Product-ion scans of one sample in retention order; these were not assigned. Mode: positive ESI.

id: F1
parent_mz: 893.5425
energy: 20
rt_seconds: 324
ms2:
  481.185: 5
  539.200: 5
  555.226: 94
  556.222: 53
  557.218: 24
  557.253: 5
  558.227: 4
  583.209: 24
  583.234: 26
  584.225: 14
  585.211: 9
  587.233: 8
  614.234: 32
  614.257: 21
  614.401: 4
  615.245: 100
  615.757: 12
  616.221: 16
  616.247: 33
  617.251: 13
  833.514: 5
  893.548: 74

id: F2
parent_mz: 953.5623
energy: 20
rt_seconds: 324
ms2:
  126.887: 8
  543.212: 19
  544.230: 7
  555.225: 9
  588.247: 26
  588.275: 16
  589.271: 12
  590.238: 8
  602.243: 10
  615.247: 31
  616.243: 14
  629.225: 100
  630.227: 52
  631.219: 18
  675.264: 10
  676.245: 7
  821.513: 8
  822.513: 5
  894.541: 11
  908.511: 9
  936.705: 6
  953.565: 40

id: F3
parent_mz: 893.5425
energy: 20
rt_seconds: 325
ms2:
  539.226: 6
  554.212: 4
  555.226: 100
  556.227: 49
  557.196: 4
  557.223: 18
  557.256: 4
  583.217: 17
  583.241: 6
  584.228: 6
  585.204: 6
  613.229: 3
  614.238: 36
  615.246: 79
  616.243: 47
  617.249: 18
  893.536: 23

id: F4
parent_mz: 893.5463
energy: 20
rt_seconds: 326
ms2:
  527.859: 4
  553.225: 3
  555.222: 100
  556.186: 8
  556.225: 38
  556.257: 5
  557.202: 9
  557.228: 15
  582.203: 4
  583.201: 4
  583.231: 10
  584.229: 12
  614.236: 23
  614.268: 12
  615.203: 8
  615.247: 63
  615.317: 4
  616.218: 23
  616.249: 24
  617.228: 4
  617.265: 8
  893.551: 36

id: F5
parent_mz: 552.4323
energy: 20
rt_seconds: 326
ms2:
  105.070: 25
  107.085: 37
  119.088: 100
  121.106: 47
  133.094: 34
  133.105: 47
  135.118: 25
  143.087: 29
  144.094: 23
  145.087: 27
  145.103: 57
  147.108: 32
  157.101: 64
  159.119: 27
  161.135: 28
  171.111: 60
  173.134: 50
  175.148: 24
  185.137: 28
  187.145: 24
  225.158: 38
  460.362: 43

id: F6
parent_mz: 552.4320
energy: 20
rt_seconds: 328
ms2:
  105.073: 29
  107.084: 26
  109.101: 24
  119.089: 100
  121.101: 23
  122.101: 44
  139.111: 17
  145.101: 43
  147.119: 21
  155.079: 20
  157.093: 29
  157.102: 18
  159.118: 33
  171.120: 27
  173.135: 20
  193.097: 40
  197.130: 23
  207.804: 18
  209.134: 21
  267.211: 22
  460.367: 35
  552.427: 43

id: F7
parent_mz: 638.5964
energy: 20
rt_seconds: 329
ms2:
  107.084: 6
  109.104: 9
  121.098: 6
  165.169: 12
  245.236: 7
  262.250: 35
  263.252: 10
  280.264: 14
  298.261: 50
  298.275: 14
  316.288: 9
  339.290: 100
  340.288: 24
  340.304: 7
  340.358: 11
  584.570: 7
  602.602: 7
  603.535: 27
  603.554: 9
  604.550: 7
  620.608: 41
  621.614: 32

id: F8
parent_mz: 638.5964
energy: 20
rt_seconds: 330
ms2:
  109.108: 11
  121.103: 10
  127.110: 9
  165.163: 5
  221.156: 7
  262.261: 11
  264.276: 7
  280.266: 7
  298.260: 5
  316.289: 7
  337.270: 42
  339.282: 72
  339.298: 48
  340.294: 13
  341.290: 12
  603.534: 24
  603.572: 13
  604.548: 16
  620.527: 100
  620.590: 29
  620.623: 22
  621.585: 8

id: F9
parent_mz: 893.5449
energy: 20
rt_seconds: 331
ms2:
  481.191: 7
  482.193: 3
  555.226: 73
  556.226: 34
  557.226: 15
  614.239: 91
  615.244: 100
  616.244: 45
  617.252: 12
  893.549: 17

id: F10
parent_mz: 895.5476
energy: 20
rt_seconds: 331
ms2:
  481.184: 9
  482.194: 7
  555.225: 39
  556.228: 65
  557.228: 32
  558.208: 3
  558.234: 7
  614.238: 54
  615.240: 100
  616.242: 82
  617.245: 31
  618.252: 8
  893.557: 4
  895.553: 12

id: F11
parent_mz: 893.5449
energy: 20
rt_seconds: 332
ms2:
  481.190: 6
  555.227: 73
  556.228: 34
  557.224: 17
  614.237: 100
  615.244: 97
  616.244: 51
  617.245: 15
  893.549: 20

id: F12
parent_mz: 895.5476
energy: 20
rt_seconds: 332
ms2:
  481.187: 5
  482.179: 4
  483.194: 3
  555.225: 44
  556.230: 54
  557.226: 34
  558.213: 3
  558.238: 7
  614.240: 50
  615.244: 100
  616.244: 82
  617.248: 33
  618.240: 5
  893.550: 4
  895.553: 13

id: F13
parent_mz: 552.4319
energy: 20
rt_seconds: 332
ms2:
  105.069: 42
  121.098: 50
  121.104: 53
  123.113: 46
  133.068: 47
  133.100: 73
  145.105: 82
  161.133: 43
  171.110: 100
  173.128: 41
  175.143: 47
  185.136: 61
  186.142: 61
  187.149: 39
  193.101: 39
  195.117: 43
  196.121: 46
  197.126: 49
  201.158: 56
  241.185: 35
  267.211: 52
  460.382: 86

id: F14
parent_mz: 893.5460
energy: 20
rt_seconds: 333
ms2:
  481.177: 3
  481.193: 6
  482.197: 3
  555.225: 72
  556.229: 35
  557.227: 16
  614.239: 100
  615.244: 90
  616.243: 46
  617.246: 13
  893.549: 20

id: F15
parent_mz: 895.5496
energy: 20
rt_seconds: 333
ms2:
  481.195: 4
  482.180: 3
  482.198: 3
  555.226: 45
  556.227: 55
  557.227: 32
  558.228: 7
  614.240: 58
  615.243: 100
  616.243: 86
  617.248: 37
  618.247: 7
  893.542: 7
  895.553: 15

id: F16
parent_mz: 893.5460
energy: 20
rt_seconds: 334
ms2:
  481.188: 8
  482.191: 3
  555.226: 64
  556.227: 33
  557.223: 13
  614.140: 3
  614.238: 100
  615.244: 96
  616.245: 47
  617.249: 13
  893.546: 22

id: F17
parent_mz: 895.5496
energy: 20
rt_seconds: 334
ms2:
  481.191: 4
  482.191: 4
  555.227: 37
  556.228: 52
  557.228: 33
  558.228: 6
  614.238: 46
  615.243: 100
  616.243: 78
  617.247: 31
  618.252: 7
  893.540: 5
  895.546: 14

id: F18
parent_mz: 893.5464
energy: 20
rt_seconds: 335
ms2:
  481.189: 5
  555.225: 63
  556.228: 37
  557.225: 16
  614.238: 100
  615.243: 93
  616.244: 47
  617.245: 13
  893.551: 19

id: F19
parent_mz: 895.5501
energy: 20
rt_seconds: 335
ms2:
  481.186: 4
  482.185: 4
  555.223: 37
  556.226: 59
  557.228: 28
  558.228: 5
  614.240: 54
  615.241: 100
  616.243: 80
  617.219: 8
  617.247: 35
  618.242: 6
  893.533: 4
  895.545: 12

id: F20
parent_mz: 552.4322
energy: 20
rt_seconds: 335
ms2:
  105.069: 98
  109.062: 77
  109.101: 86
  119.086: 100
  133.101: 70
  155.968: 47
  157.101: 60
  159.107: 53
  171.119: 47
  173.128: 78
  173.139: 72
  177.163: 53
  185.138: 48
  187.144: 53
  192.153: 52
  221.115: 61
  235.148: 60
  241.195: 98
  420.791: 72
  459.457: 85
  460.365: 57
  462.340: 47

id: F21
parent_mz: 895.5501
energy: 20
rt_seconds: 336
ms2:
  481.182: 7
  482.198: 5
  555.226: 38
  556.228: 58
  557.228: 29
  558.229: 8
  614.242: 44
  615.243: 100
  616.245: 88
  617.246: 32
  618.242: 5
  893.558: 6
  895.549: 17

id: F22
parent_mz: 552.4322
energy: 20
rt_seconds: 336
ms2:
  107.081: 36
  119.088: 40
  131.083: 17
  133.063: 24
  133.104: 22
  137.127: 25
  147.123: 100
  148.128: 22
  161.132: 21
  169.105: 16
  173.126: 51
  177.169: 16
  195.131: 20
  197.134: 37
  210.139: 20
  211.140: 20
  213.169: 20
  241.187: 15
  242.212: 14
  251.173: 20
  297.253: 18
  428.315: 18

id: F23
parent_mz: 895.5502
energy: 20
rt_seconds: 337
ms2:
  481.184: 3
  482.186: 7
  555.207: 19
  555.228: 27
  556.228: 54
  557.214: 12
  557.239: 11
  558.248: 3
  588.261: 3
  614.237: 54
  615.245: 100
  616.227: 35
  616.249: 76
  617.226: 18
  617.255: 24
  618.254: 6
  895.555: 16

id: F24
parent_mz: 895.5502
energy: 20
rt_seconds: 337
ms2:
  481.185: 6
  482.201: 5
  555.224: 46
  556.230: 57
  557.226: 30
  557.247: 8
  558.235: 8
  583.217: 4
  584.232: 5
  614.226: 19
  614.246: 37
  615.239: 100
  616.242: 87
  617.235: 25
  617.257: 18
  618.244: 5

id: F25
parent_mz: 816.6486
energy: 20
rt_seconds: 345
ms2:
  169.022: 6
  184.070: 10
  673.617: 6
  674.629: 5
  676.588: 4
  687.629: 100
  688.561: 3
  688.603: 16
  688.638: 34
  689.641: 6
  816.659: 3

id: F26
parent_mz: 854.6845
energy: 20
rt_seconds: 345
ms2:
  135.121: 10
  139.148: 11
  151.141: 11
  159.120: 18
  161.133: 20
  165.164: 14
  184.076: 40
  217.197: 16
  315.306: 18
  337.264: 33
  390.211: 14
  395.364: 28
  395.386: 12
  396.376: 27
  397.309: 10
  397.364: 44
  397.383: 100
  398.369: 23
  398.389: 30
  659.587: 12
  712.634: 11
  754.741: 10

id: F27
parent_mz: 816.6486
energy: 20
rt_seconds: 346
ms2:
  397.383: 3
  674.602: 8
  674.628: 13
  675.618: 3
  687.598: 34
  687.629: 100
  688.608: 12
  688.638: 29
  689.637: 7
  690.646: 7

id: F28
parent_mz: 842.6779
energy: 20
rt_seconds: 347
ms2:
  135.118: 5
  147.118: 10
  161.131: 5
  175.147: 5
  184.074: 41
  229.194: 3
  243.210: 4
  383.366: 100
  384.371: 23
  385.375: 3

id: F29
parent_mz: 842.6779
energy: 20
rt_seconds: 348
ms2:
  135.116: 7
  147.115: 9
  149.134: 4
  161.105: 4
  161.130: 5
  175.146: 6
  176.155: 4
  177.151: 4
  184.074: 39
  185.081: 6
  189.166: 8
  273.260: 3
  374.044: 4
  383.366: 100
  384.371: 29
  389.269: 4
  407.279: 4
  659.586: 3
  662.577: 6
  842.672: 16

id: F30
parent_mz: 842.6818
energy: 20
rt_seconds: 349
ms2:
  109.098: 6
  121.094: 9
  135.119: 11
  147.114: 5
  161.132: 6
  175.145: 6
  175.156: 12
  184.073: 63
  189.159: 4
  204.174: 8
  217.193: 4
  229.193: 5
  257.234: 5
  383.349: 18
  383.368: 100
  384.371: 24
  385.372: 5
  407.284: 5
  425.284: 4
  659.572: 4
  660.602: 4
  842.670: 14

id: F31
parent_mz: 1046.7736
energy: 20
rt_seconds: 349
ms2:
  163.055: 8
  255.188: 7
  263.238: 20
  337.268: 47
  337.281: 32
  338.272: 16
  425.397: 100
  425.436: 4
  426.397: 25
  687.634: 67
  688.608: 10
  688.642: 24
  689.619: 14
  705.602: 5
  705.659: 10

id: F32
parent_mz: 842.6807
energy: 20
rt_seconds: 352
ms2:
  121.103: 4
  137.125: 5
  151.147: 4
  184.073: 100
  185.077: 3
  191.180: 3
  203.171: 4
  255.220: 4
  383.352: 11
  383.373: 31
  384.366: 17
  410.384: 4
  657.577: 7
  658.605: 6
  660.598: 4
  662.640: 14

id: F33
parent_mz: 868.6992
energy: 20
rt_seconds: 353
ms2:
  121.101: 10
  149.131: 14
  184.073: 36
  257.226: 11
  271.239: 26
  285.252: 10
  288.230: 10
  371.257: 17
  389.266: 20
  407.279: 22
  408.274: 9
  409.387: 100
  410.368: 22
  410.392: 21
  411.392: 9
  425.273: 15
  533.252: 40
  591.255: 9
  592.271: 27
  593.261: 36
  593.283: 28
  594.287: 10

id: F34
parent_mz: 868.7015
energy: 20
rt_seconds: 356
ms2:
  109.112: 5
  173.135: 5
  184.074: 43
  245.221: 9
  271.238: 14
  358.346: 6
  385.060: 7
  389.259: 7
  407.282: 24
  409.382: 67
  410.379: 34
  425.290: 13
  459.236: 6
  533.257: 50
  592.263: 21
  592.301: 9
  593.274: 100
  594.277: 25
  594.309: 6
  685.614: 7
  854.946: 7
  868.704: 12

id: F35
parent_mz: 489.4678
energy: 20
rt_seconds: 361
ms2:
  111.039: 1
  124.048: 1
  124.056: 4
  126.062: 1
  137.053: 1
  137.066: 2
  163.072: 1
  163.146: 1
  171.120: 1
  179.113: 1
  221.089: 1
  251.199: 1
  278.229: 1
  347.287: 1
  364.194: 1
  487.464: 1
  487.903: 1
  489.468: 100

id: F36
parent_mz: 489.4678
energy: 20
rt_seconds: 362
ms2:
  111.051: 1
  125.057: 2
  125.065: 1
  321.287: 1
  336.316: 2
  348.299: 1
  404.379: 1
  410.295: 1
  489.469: 100

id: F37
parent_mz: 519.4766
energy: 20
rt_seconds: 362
ms2:
  111.084: 1
  139.035: 1
  139.043: 1
  198.128: 1
  225.150: 2
  239.169: 1
  253.180: 1
  309.243: 1
  321.238: 1
  323.268: 1
  351.297: 1
  379.317: 1
  379.691: 1
  393.345: 1
  435.368: 1
  519.477: 100

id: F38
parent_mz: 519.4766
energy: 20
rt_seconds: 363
ms2:
  111.016: 1
  139.041: 1
  153.055: 1
  195.101: 1
  197.116: 1
  225.145: 1
  239.162: 1
  251.159: 1
  253.175: 1
  265.176: 1
  267.198: 2
  268.195: 1
  268.211: 1
  281.213: 1
  295.233: 1
  351.291: 1
  379.327: 1
  407.375: 1
  436.374: 1
  519.477: 100

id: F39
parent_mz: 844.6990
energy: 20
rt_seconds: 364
ms2:
  109.104: 12
  121.100: 6
  127.039: 9
  137.132: 19
  184.072: 71
  191.177: 10
  205.180: 6
  217.203: 6
  231.221: 6
  239.239: 12
  271.235: 9
  285.263: 7
  325.243: 5
  383.274: 12
  383.374: 11
  401.261: 13
  401.290: 98
  402.288: 23
  409.382: 100
  410.356: 6
  410.388: 31
  485.403: 7

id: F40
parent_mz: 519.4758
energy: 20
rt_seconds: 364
ms2:
  109.101: 1
  111.006: 1
  121.067: 1
  139.042: 2
  139.077: 1
  167.996: 1
  211.133: 1
  225.151: 1
  239.164: 1
  253.180: 1
  267.191: 1
  295.236: 1
  323.258: 1
  337.277: 1
  351.281: 1
  362.023: 1
  421.368: 1
  435.401: 1
  509.595: 1
  519.475: 100

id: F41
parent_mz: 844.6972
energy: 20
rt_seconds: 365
ms2:
  108.047: 8
  109.099: 16
  149.137: 11
  163.151: 9
  184.073: 70
  185.076: 13
  191.179: 11
  205.196: 20
  217.195: 13
  229.198: 23
  243.204: 17
  271.247: 9
  299.259: 25
  383.285: 10
  383.375: 17
  401.286: 70
  402.305: 18
  409.385: 100
  410.382: 32
  410.395: 13
  659.592: 24
  660.603: 10

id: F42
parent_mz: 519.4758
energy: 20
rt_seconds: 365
ms2:
  111.012: 2
  111.120: 1
  126.037: 1
  127.042: 1
  153.060: 2
  181.076: 1
  183.092: 1
  197.121: 1
  209.163: 1
  211.126: 1
  239.169: 1
  253.178: 1
  306.113: 1
  449.393: 1
  475.325: 1
  517.540: 1
  519.477: 100

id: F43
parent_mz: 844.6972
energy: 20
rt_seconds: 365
ms2:
  121.103: 11
  123.118: 19
  127.043: 18
  137.136: 15
  147.113: 13
  150.135: 15
  184.073: 100
  189.163: 9
  205.194: 16
  231.212: 12
  239.236: 13
  271.247: 15
  383.292: 20
  383.360: 22
  383.382: 9
  401.267: 23
  401.295: 87
  402.293: 10
  409.387: 92
  410.385: 30
  410.408: 19
  659.587: 18

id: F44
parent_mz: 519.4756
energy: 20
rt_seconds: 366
ms2:
  111.015: 1
  123.079: 1
  139.048: 1
  167.099: 2
  188.113: 1
  195.144: 1
  209.114: 1
  211.138: 1
  225.157: 1
  239.164: 1
  266.202: 4
  267.193: 2
  281.212: 3
  295.231: 1
  309.241: 2
  323.262: 1
  360.900: 1
  366.304: 1
  379.322: 1
  463.433: 1
  496.095: 1
  519.476: 100

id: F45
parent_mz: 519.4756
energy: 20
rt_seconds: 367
ms2:
  111.043: 2
  112.006: 1
  127.035: 2
  127.048: 2
  136.085: 1
  137.068: 1
  139.041: 2
  153.057: 1
  167.061: 1
  167.112: 1
  181.088: 1
  253.191: 2
  267.201: 2
  280.228: 2
  281.212: 1
  295.227: 1
  309.240: 1
  348.402: 4
  396.279: 1
  437.158: 1
  470.360: 1
  519.478: 100

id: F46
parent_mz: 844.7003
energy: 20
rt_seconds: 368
ms2:
  109.099: 20
  109.108: 8
  121.101: 14
  127.038: 8
  137.137: 11
  184.073: 55
  191.177: 16
  219.214: 8
  231.218: 10
  239.238: 28
  257.236: 11
  289.277: 10
  383.285: 9
  383.358: 39
  383.385: 11
  384.357: 20
  384.473: 11
  401.289: 76
  402.288: 26
  409.383: 100
  410.385: 32
  844.690: 29

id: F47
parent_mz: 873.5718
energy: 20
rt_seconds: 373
ms2:
  459.214: 4
  533.252: 33
  534.255: 34
  535.259: 6
  592.264: 24
  593.269: 100
  594.275: 89
  595.278: 18
  596.284: 3
  871.562: 49
  873.574: 50

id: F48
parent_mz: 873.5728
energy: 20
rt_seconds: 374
ms2:
  533.254: 30
  534.257: 27
  535.261: 6
  592.267: 20
  593.272: 100
  594.274: 94
  595.283: 20
  871.570: 33
  873.574: 36

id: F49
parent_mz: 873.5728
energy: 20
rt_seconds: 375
ms2:
  533.253: 24
  534.252: 20
  535.257: 5
  592.262: 18
  593.270: 100
  594.275: 89
  595.279: 20
  871.564: 29
  873.575: 32

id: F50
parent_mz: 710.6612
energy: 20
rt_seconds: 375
ms2:
  119.087: 8
  119.095: 10
  121.105: 7
  149.132: 9
  262.240: 15
  262.255: 54
  263.238: 17
  280.265: 60
  298.260: 15
  319.264: 8
  597.485: 23
  598.499: 14
  628.648: 8
  645.610: 11
  674.611: 8
  674.660: 22
  692.640: 100
  693.652: 88
  693.679: 23
  694.630: 10
  694.647: 23
  710.654: 72

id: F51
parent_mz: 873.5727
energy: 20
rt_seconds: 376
ms2:
  533.252: 22
  534.254: 21
  592.264: 18
  593.269: 100
  594.275: 96
  595.278: 23
  871.569: 25
  873.569: 30

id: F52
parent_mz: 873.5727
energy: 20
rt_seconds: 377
ms2:
  533.250: 27
  534.255: 24
  535.254: 4
  592.259: 16
  593.270: 100
  594.275: 89
  595.278: 22
  871.567: 27
  873.569: 29

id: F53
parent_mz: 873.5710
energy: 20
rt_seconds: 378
ms2:
  533.249: 29
  534.258: 21
  535.260: 4
  592.263: 19
  593.269: 100
  594.273: 91
  595.279: 25
  871.565: 27
  873.571: 34

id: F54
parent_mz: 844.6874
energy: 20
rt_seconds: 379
ms2:
  127.041: 15
  174.136: 10
  177.168: 11
  184.076: 40
  191.180: 10
  203.181: 9
  231.214: 9
  245.225: 11
  259.247: 13
  271.244: 13
  383.278: 14
  401.287: 55
  409.350: 10
  409.380: 100
  410.369: 11
  410.386: 16
  411.379: 22
  659.585: 10
  701.612: 13
  701.651: 13
  702.650: 22
  844.677: 30

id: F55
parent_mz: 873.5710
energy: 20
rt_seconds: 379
ms2:
  533.251: 26
  534.248: 15
  534.268: 9
  592.263: 19
  593.271: 100
  594.274: 90
  595.280: 20
  871.565: 30
  873.572: 31

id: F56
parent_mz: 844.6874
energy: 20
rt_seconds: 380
ms2:
  137.134: 10
  177.167: 16
  184.061: 24
  184.073: 82
  191.179: 37
  205.193: 19
  245.226: 10
  258.244: 13
  259.233: 24
  313.276: 9
  401.286: 24
  401.303: 20
  402.264: 14
  402.284: 32
  409.380: 100
  410.381: 46
  410.396: 15
  411.371: 9
  659.590: 12
  660.592: 11
  702.609: 16
  702.654: 26

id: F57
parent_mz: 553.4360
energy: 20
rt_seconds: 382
ms2:
  105.071: 100
  107.088: 79
  109.095: 51
  109.100: 65
  119.089: 87
  121.100: 62
  121.107: 48
  123.122: 52
  143.088: 38
  145.101: 84
  157.104: 69
  159.119: 59
  161.138: 44
  169.102: 43
  171.117: 62
  177.165: 50
  185.132: 45
  197.124: 36
  241.189: 38
  243.213: 38
  483.479: 40
  553.433: 54

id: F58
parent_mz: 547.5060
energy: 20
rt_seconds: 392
ms2:
  121.072: 1
  121.106: 1
  122.107: 1
  139.032: 1
  139.040: 1
  139.064: 2
  139.074: 1
  140.076: 1
  149.093: 1
  153.092: 1
  181.084: 2
  225.155: 1
  239.153: 1
  239.166: 2
  281.185: 1
  337.280: 1
  436.380: 1
  537.281: 7
  537.336: 2
  538.048: 1
  545.530: 1
  547.505: 100

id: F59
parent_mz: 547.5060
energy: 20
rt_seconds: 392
ms2:
  107.087: 1
  111.012: 1
  139.029: 1
  139.041: 1
  139.077: 2
  141.075: 1
  149.104: 1
  163.072: 1
  169.083: 1
  181.122: 1
  267.184: 1
  267.202: 1
  281.203: 1
  281.214: 1
  309.242: 1
  323.265: 1
  379.329: 1
  413.283: 1
  421.357: 1
  477.427: 1
  547.506: 100

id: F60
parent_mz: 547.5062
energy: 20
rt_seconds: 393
ms2:
  111.007: 2
  119.036: 3
  122.008: 1
  127.042: 1
  127.076: 1
  139.036: 1
  139.073: 1
  150.102: 1
  181.114: 1
  195.166: 2
  211.133: 1
  223.125: 1
  225.152: 1
  239.156: 1
  267.199: 1
  281.210: 1
  295.217: 1
  547.508: 100

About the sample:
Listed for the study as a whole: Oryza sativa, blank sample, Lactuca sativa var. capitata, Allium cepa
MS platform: Waters Xevo G2 Q-Tof
Run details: tissue: leaf, stem; organism: Cichorium endivia; growth med: soil (promix and vermiculite)
Project: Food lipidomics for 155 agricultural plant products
